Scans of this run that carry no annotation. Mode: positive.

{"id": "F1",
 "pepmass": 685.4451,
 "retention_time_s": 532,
 "peaks": [[90.9333, 667], [147.1103, 667], [213.1137, 667], [296.8911, 654], [334.1617, 680], [373.4162, 694], [429.6749, 694], [442.2202, 1000], [496.1148, 947], [496.2672, 814], [497.2735, 947], [513.0131, 827], [598.4277, 734], [612.5530, 694], [623.5820, 667], [642.5958, 800], [642.6714, 760], [643.5143, 720], [660.6003, 680], [663.1912, 667], [669.7679, 800], [674.9751, 680]]}

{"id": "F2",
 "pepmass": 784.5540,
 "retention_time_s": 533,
 "peaks": [[107.0732, 80], [122.0976, 1000], [123.0969, 104], [124.0878, 108], [495.2654, 151], [551.3238, 52], [607.3843, 53]]}

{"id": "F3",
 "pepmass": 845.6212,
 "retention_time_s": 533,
 "peaks": [[108.0848, 108], [151.1081, 99], [182.1077, 111], [184.1121, 118], [185.1102, 327], [186.0981, 136], [186.1256, 241], [188.1388, 118], [279.0868, 275], [491.2328, 120], [506.2646, 111], [561.3490, 133], [673.4669, 327], [674.4506, 151], [685.4280, 320], [686.4312, 99], [686.5916, 111], [734.4774, 156], [737.5524, 104], [785.5997, 208], [842.6461, 108], [845.6108, 1000]]}

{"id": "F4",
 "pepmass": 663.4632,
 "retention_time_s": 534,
 "peaks": [[147.1180, 67], [251.0508, 137], [252.0477, 51], [307.1046, 55], [327.0780, 244], [328.0812, 106], [383.1394, 658], [384.1478, 138], [385.1543, 55], [439.2047, 997], [440.2020, 241], [441.2081, 135], [495.2641, 1000], [496.2697, 413], [497.2718, 96], [551.3276, 776], [552.3263, 324], [554.3407, 55], [607.3940, 167], [608.3931, 127], [609.3928, 53], [663.4643, 89]]}

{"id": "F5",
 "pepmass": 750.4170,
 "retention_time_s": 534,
 "peaks": [[333.0673, 51], [387.2041, 56], [487.1797, 43], [632.4263, 42], [653.3181, 90], [685.4420, 140], [686.4322, 41], [693.3537, 175], [694.3506, 105], [695.3496, 55], [709.3796, 1000], [710.3824, 442], [711.3798, 423], [712.3779, 124]]}

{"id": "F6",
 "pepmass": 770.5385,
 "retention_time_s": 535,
 "peaks": [[108.0811, 1000], [109.0781, 505], [110.0939, 56], [383.1341, 48], [404.3174, 56], [439.2033, 79], [441.2582, 54], [466.2823, 49], [495.2639, 127], [496.2821, 65], [524.3404, 50], [551.3252, 146], [607.3507, 60], [607.3917, 84], [608.4036, 59], [685.4322, 141], [686.4290, 67], [724.6910, 59], [726.3763, 53], [727.6837, 49], [766.5413, 50], [767.5184, 55]]}

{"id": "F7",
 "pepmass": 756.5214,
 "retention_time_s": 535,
 "peaks": [[63.0374, 132], [84.9780, 132], [94.0672, 586], [298.1580, 119], [359.8766, 127], [367.4483, 127], [426.2454, 116], [440.2512, 127], [495.2653, 116], [496.2702, 176], [614.0023, 127], [685.4316, 739], [686.4420, 1000], [687.4318, 331], [688.4224, 142], [696.3542, 134], [706.9065, 119], [711.3802, 307], [712.3827, 641], [713.3898, 424], [714.3863, 194], [752.9612, 137]]}

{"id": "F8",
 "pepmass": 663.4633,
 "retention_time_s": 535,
 "peaks": [[147.1171, 41], [251.0475, 97], [307.1084, 70], [327.0786, 365], [328.0837, 60], [363.1756, 49], [383.1422, 745], [384.1440, 164], [439.2047, 867], [440.2074, 272], [495.2653, 1000], [496.2707, 369], [497.2714, 68], [551.3281, 383], [552.3310, 162], [607.3932, 154], [608.3903, 44]]}

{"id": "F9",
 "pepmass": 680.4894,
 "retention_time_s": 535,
 "peaks": [[307.1126, 68], [327.0773, 138], [363.1735, 68], [383.1401, 345], [384.1451, 103], [439.2052, 607], [440.2060, 197], [441.2086, 40], [495.2670, 1000], [496.2704, 448], [497.2687, 114], [551.3276, 825], [552.3369, 295], [553.3389, 88], [607.3926, 332], [608.3929, 268], [609.4013, 45], [663.4513, 87], [664.4470, 58], [677.4596, 47]]}

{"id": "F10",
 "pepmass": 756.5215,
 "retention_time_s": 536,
 "peaks": [[94.0651, 744], [95.0682, 150], [95.0800, 102], [233.1225, 104], [327.0802, 100], [435.4127, 110], [490.1875, 98], [495.2669, 152], [685.4367, 1000], [686.4343, 940], [687.4457, 190], [695.3481, 110], [696.3550, 234], [711.3813, 282], [712.3817, 573], [713.3665, 148], [714.3618, 106], [715.9425, 116], [724.4402, 106], [729.9898, 98], [735.4742, 122], [753.4702, 96]]}

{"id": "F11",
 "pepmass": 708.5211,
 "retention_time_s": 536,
 "peaks": [[251.0491, 419], [252.0434, 209], [265.9658, 274], [284.1307, 195], [338.1800, 251], [348.9182, 233], [376.2122, 223], [439.2081, 926], [440.2090, 651], [459.4576, 209], [495.2594, 1000], [496.2643, 428], [498.2725, 251], [551.3320, 851], [552.3312, 363], [598.2064, 209], [607.3784, 814], [608.3777, 265], [662.0243, 219], [667.4224, 246], [693.3387, 200], [705.4840, 474]]}

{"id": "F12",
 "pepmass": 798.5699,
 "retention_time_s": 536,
 "peaks": [[51.9782, 44], [92.9660, 52], [106.0666, 41], [121.0915, 76], [133.0821, 119], [134.0968, 159], [135.1025, 72], [136.0185, 47], [136.1123, 1000], [137.1101, 310], [138.1028, 61], [140.1062, 43], [157.1094, 56], [175.1257, 43], [227.2015, 52], [273.1742, 46], [467.8092, 48], [495.2698, 152], [497.2710, 50], [607.3856, 54], [795.5296, 88], [796.5601, 66]]}

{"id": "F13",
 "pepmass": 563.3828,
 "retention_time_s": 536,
 "peaks": [[96.9572, 127], [141.0879, 139], [155.0680, 111], [158.9684, 345], [175.0862, 114], [226.9496, 285], [231.0758, 136], [241.1057, 161], [283.2792, 117], [329.1965, 111], [367.1246, 111], [430.2823, 146], [447.2954, 187], [460.3283, 136], [478.5595, 133], [505.3077, 117], [520.8423, 149], [526.3300, 184], [547.4455, 212], [561.3324, 158], [561.4031, 310], [563.3763, 1000]]}

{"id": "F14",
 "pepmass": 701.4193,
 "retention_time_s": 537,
 "peaks": [[62.0443, 268], [150.0410, 339], [200.1470, 346], [213.1140, 331], [226.8085, 276], [226.9512, 386], [242.1575, 323], [373.7551, 315], [414.7735, 354], [419.2560, 276], [451.2986, 402], [489.3384, 449], [567.2538, 417], [618.3849, 283], [657.5200, 339], [686.4240, 457], [686.8635, 315], [698.4977, 1000], [698.9736, 291], [698.9877, 402], [699.4805, 457], [701.4237, 536]]}

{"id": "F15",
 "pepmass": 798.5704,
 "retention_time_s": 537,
 "peaks": [[106.0619, 59], [107.0707, 45], [134.0986, 113], [136.0294, 60], [136.1122, 1000], [137.1103, 173], [138.1107, 58], [383.1313, 40], [495.2672, 53], [663.4622, 48]]}

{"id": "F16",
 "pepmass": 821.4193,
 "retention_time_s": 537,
 "peaks": [[92.1044, 63], [131.0631, 70], [156.0867, 63], [156.1454, 74], [157.1717, 101], [158.0970, 678], [159.0924, 112], [161.0781, 68], [161.1065, 512], [162.1263, 259], [164.1422, 185], [171.8254, 69], [221.9195, 72], [459.9608, 73], [489.2856, 74], [685.4365, 1000], [686.4361, 440], [687.4367, 150], [688.4393, 111], [794.2091, 64], [818.6511, 73], [819.2271, 81]]}

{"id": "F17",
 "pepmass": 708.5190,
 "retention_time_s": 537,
 "peaks": [[207.1249, 249], [265.3168, 240], [331.1093, 231], [383.1398, 289], [384.1420, 267], [436.6883, 302], [439.2011, 911], [440.2076, 458], [495.2618, 1000], [497.2704, 280], [551.3290, 645], [607.3975, 489], [608.3920, 258], [626.8970, 267], [663.4572, 236], [664.4636, 316], [665.4798, 258], [670.4504, 293], [687.4695, 329], [688.4777, 302], [705.4676, 516], [705.8121, 258]]}

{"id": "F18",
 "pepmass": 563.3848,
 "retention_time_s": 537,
 "peaks": [[158.9733, 438], [213.1140, 298], [221.1078, 228], [244.2525, 289], [264.1608, 333], [331.2216, 237], [333.8965, 368], [344.9107, 210], [355.4317, 360], [364.1939, 298], [389.2298, 254], [461.2764, 412], [487.2977, 245], [497.2888, 289], [505.3431, 123], [513.1805, 342], [520.2834, 307], [524.3922, 272], [531.3459, 316], [555.3198, 517], [561.3365, 702], [561.3927, 1000]]}

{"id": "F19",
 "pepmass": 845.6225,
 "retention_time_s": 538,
 "peaks": [[161.0908, 419], [179.0800, 419], [181.1634, 456], [182.1291, 375], [182.1929, 684], [184.1130, 654], [184.1751, 757], [185.1076, 926], [187.1233, 691], [187.1327, 544], [207.1008, 551], [217.0865, 632], [279.0914, 801], [297.0990, 779], [359.2051, 382], [391.2801, 404], [599.3992, 404], [673.4582, 713], [685.4322, 1000], [785.5894, 654], [843.5097, 522], [844.0980, 434]]}

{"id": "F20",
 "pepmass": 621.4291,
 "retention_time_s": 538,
 "peaks": [[148.8682, 178], [292.2119, 140], [299.1212, 97], [315.1860, 254], [329.2071, 144], [334.0711, 169], [340.3499, 157], [449.2799, 102], [453.8390, 102], [454.4964, 165], [457.1649, 195], [493.2956, 165], [524.2360, 140], [545.3597, 119], [559.3135, 140], [574.3530, 178], [581.1412, 148], [603.4259, 102], [618.4184, 178], [619.3812, 178], [619.4396, 144], [621.4199, 1000]]}

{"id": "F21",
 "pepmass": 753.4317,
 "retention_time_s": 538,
 "peaks": [[94.0661, 391], [251.0865, 54], [269.0952, 56], [331.1439, 92], [387.2027, 52], [487.1893, 52], [653.3260, 123], [685.4361, 1000], [686.4344, 487], [687.4388, 131], [688.4526, 52], [693.3418, 165], [694.3568, 61], [695.3434, 194], [696.3472, 100], [709.3796, 608], [710.3839, 516], [711.3792, 597], [712.3842, 161], [713.3760, 123], [714.3895, 55], [750.5018, 103]]}

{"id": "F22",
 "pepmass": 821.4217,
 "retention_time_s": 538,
 "peaks": [[50.0731, 72], [75.0625, 59], [95.1180, 57], [116.1270, 55], [133.0840, 53], [140.0588, 56], [142.1226, 58], [155.1619, 55], [158.0983, 592], [159.1031, 68], [161.1059, 373], [162.1282, 185], [164.1466, 145], [243.0748, 65], [490.3157, 59], [661.4496, 53], [671.4893, 62], [684.3682, 75], [685.4352, 1000], [686.4394, 339], [687.4405, 100], [688.4448, 62]]}

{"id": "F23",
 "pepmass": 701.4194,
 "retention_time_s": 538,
 "peaks": [[158.9678, 463], [226.9450, 314], [345.1876, 347], [370.2308, 413], [416.3796, 306], [436.2636, 364], [542.2645, 306], [568.3201, 339], [617.3453, 314], [621.4169, 314], [641.8997, 289], [668.8925, 331], [682.7638, 405], [687.4940, 306], [697.8234, 298], [698.4843, 1000], [698.9796, 388], [699.0402, 306], [699.1594, 322], [699.4688, 669], [699.5430, 364], [699.7278, 512]]}

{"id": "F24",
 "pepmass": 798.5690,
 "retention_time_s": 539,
 "peaks": [[58.0261, 45], [90.0775, 51], [133.0748, 42], [134.0972, 208], [135.0011, 68], [136.1132, 1000], [137.1102, 182], [138.1371, 42], [197.9761, 42], [439.2076, 56], [464.2986, 42], [554.8643, 43], [727.3698, 42], [795.5466, 75]]}

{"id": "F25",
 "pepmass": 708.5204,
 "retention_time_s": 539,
 "peaks": [[110.1054, 232], [213.1340, 223], [370.1848, 199], [383.1458, 280], [439.2045, 1000], [463.2485, 228], [463.4499, 208], [495.2600, 749], [496.2754, 218], [497.3169, 199], [535.2888, 223], [551.3244, 507], [552.3347, 289], [592.2038, 208], [607.3932, 512], [608.3616, 351], [608.4005, 265], [663.4431, 521], [687.4775, 370], [687.5358, 246], [699.4436, 242], [705.4807, 275]]}

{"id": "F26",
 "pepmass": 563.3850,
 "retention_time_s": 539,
 "peaks": [[158.9681, 111], [163.0669, 103], [226.9641, 132], [252.8810, 94], [313.2734, 70], [335.1848, 96], [355.1724, 118], [371.2540, 84], [372.3016, 82], [416.7209, 94], [435.2748, 89], [437.2785, 125], [480.4456, 111], [496.2655, 108], [519.8108, 106], [521.3838, 120], [535.6481, 77], [548.2131, 84], [561.3602, 166], [561.4012, 207], [561.4518, 79], [563.3770, 1000]]}

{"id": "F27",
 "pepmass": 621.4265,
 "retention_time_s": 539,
 "peaks": [[168.9312, 93], [200.9585, 86], [227.9487, 96], [255.1680, 91], [313.1759, 105], [315.1679, 113], [380.9456, 179], [398.4756, 93], [409.1338, 86], [521.1094, 81], [538.3553, 108], [552.0409, 93], [569.3740, 81], [575.3926, 96], [578.8686, 93], [581.3469, 93], [585.3896, 118], [598.8773, 98], [617.6915, 118], [618.3941, 86], [618.4584, 83], [621.4202, 1000]]}

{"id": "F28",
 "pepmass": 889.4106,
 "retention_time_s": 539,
 "peaks": [[158.9649, 1000], [166.0361, 220], [185.1442, 248], [208.1312, 243], [210.1229, 210], [212.9888, 271], [222.2039, 238], [225.1334, 369], [226.1313, 313], [226.9520, 603], [227.1546, 809], [228.1339, 332], [228.1758, 659], [229.1396, 416], [229.1754, 406], [230.1770, 238], [230.1938, 271], [239.0853, 224], [281.7499, 266], [658.3922, 220], [685.4382, 374], [874.3143, 262]]}

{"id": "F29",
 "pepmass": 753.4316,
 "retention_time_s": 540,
 "peaks": [[94.0664, 270], [333.0730, 53], [335.0867, 64], [387.2143, 55], [396.4722, 52], [419.2074, 52], [447.1435, 57], [487.1875, 97], [592.3255, 53], [653.3207, 61], [685.4337, 1000], [686.4365, 556], [687.4445, 167], [693.3484, 122], [694.3496, 149], [695.3517, 187], [696.3497, 59], [709.3791, 403], [710.3820, 265], [711.3834, 356], [712.3791, 373], [713.3716, 79]]}

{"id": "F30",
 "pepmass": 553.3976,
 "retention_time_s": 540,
 "peaks": [[97.1002, 190], [171.0540, 167], [242.9788, 262], [250.1383, 267], [259.1161, 199], [263.1919, 326], [281.0557, 167], [281.2059, 181], [310.3568, 158], [312.9709, 158], [313.1768, 1000], [313.7107, 204], [314.1851, 407], [315.1754, 177], [355.0752, 177], [489.1138, 167], [507.3180, 195], [550.3633, 167], [550.6362, 177], [551.2841, 181], [551.3159, 145], [551.3606, 588]]}

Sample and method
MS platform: maXis
This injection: dose: 10 µM; extract: methanol; run type: standard
Dataset: NIH Pharmacologically Active Library
Repository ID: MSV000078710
